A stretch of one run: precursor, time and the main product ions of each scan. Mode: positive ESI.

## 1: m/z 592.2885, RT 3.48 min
peak_mz|INTENSITY
592.290|100
590.307|9
326.140|8
183.105|5
189.111|5
510.214|4
511.211|4
268.117|4
374.199|3
199.031|3

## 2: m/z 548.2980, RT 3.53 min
peak_mz|INTENSITY
466.223|100
548.302|57
467.226|26
468.220|8
303.193|5

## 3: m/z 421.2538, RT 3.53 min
peak_mz|INTENSITY
421.253|100
419.239|26
386.183|13
261.147|13
253.128|12
223.077|11
160.084|10
344.181|10
131.077|9
312.143|9

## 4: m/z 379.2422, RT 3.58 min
peak_mz|INTENSITY
379.245|100
377.231|33
193.112|3
355.146|2
135.082|2
253.153|2
309.150|2
279.145|2
227.799|2
305.110|2

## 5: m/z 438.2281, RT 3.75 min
peak_mz|INTENSITY
438.234|100
205.121|69
435.268|64
317.207|43
207.175|39
307.134|37
436.267|35
372.166|33
436.206|33
396.249|32

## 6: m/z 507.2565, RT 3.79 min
peak_mz|INTENSITY
507.255|100
505.270|89
257.113|35
223.107|34
505.214|34
428.185|29
473.249|25
183.067|23
487.261|23
505.366|22

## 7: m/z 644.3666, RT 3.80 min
peak_mz|INTENSITY
644.370|100
208.133|25
209.133|7
94.066|6
190.126|6
438.249|4
221.137|4
541.829|4
425.237|4
630.353|4

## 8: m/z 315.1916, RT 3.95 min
peak_mz|INTENSITY
315.194|100
297.183|48
313.177|11
249.146|10
298.190|9
313.206|7
299.189|4
285.136|4
270.914|4
208.121|4

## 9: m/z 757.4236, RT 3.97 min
peak_mz|INTENSITY
343.223|100
437.193|51
344.228|29
440.276|16
757.424|13
438.197|9
359.204|9
393.931|8
312.758|8
439.194|8

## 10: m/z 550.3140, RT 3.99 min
peak_mz|INTENSITY
550.315|100
548.298|30
466.217|25
285.180|17
467.224|17
163.077|15
420.224|13
370.237|12
386.679|12
408.221|12

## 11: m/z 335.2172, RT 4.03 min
peak_mz|INTENSITY
335.219|100
333.202|41
165.022|8
173.083|8
271.177|8
188.118|8
235.126|8
267.231|8
207.118|7
286.123|7

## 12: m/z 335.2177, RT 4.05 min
peak_mz|INTENSITY
335.220|100
333.204|19
287.185|4
206.113|3
205.143|3
319.227|3
206.145|2
331.175|2
55.941|2
300.211|2

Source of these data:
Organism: Cyanobacteria
MS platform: maXis
Preparation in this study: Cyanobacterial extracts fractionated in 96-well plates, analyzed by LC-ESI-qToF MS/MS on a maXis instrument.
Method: LC-ESI-qToF MS/MS, maXis
Data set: Cyanobacteria
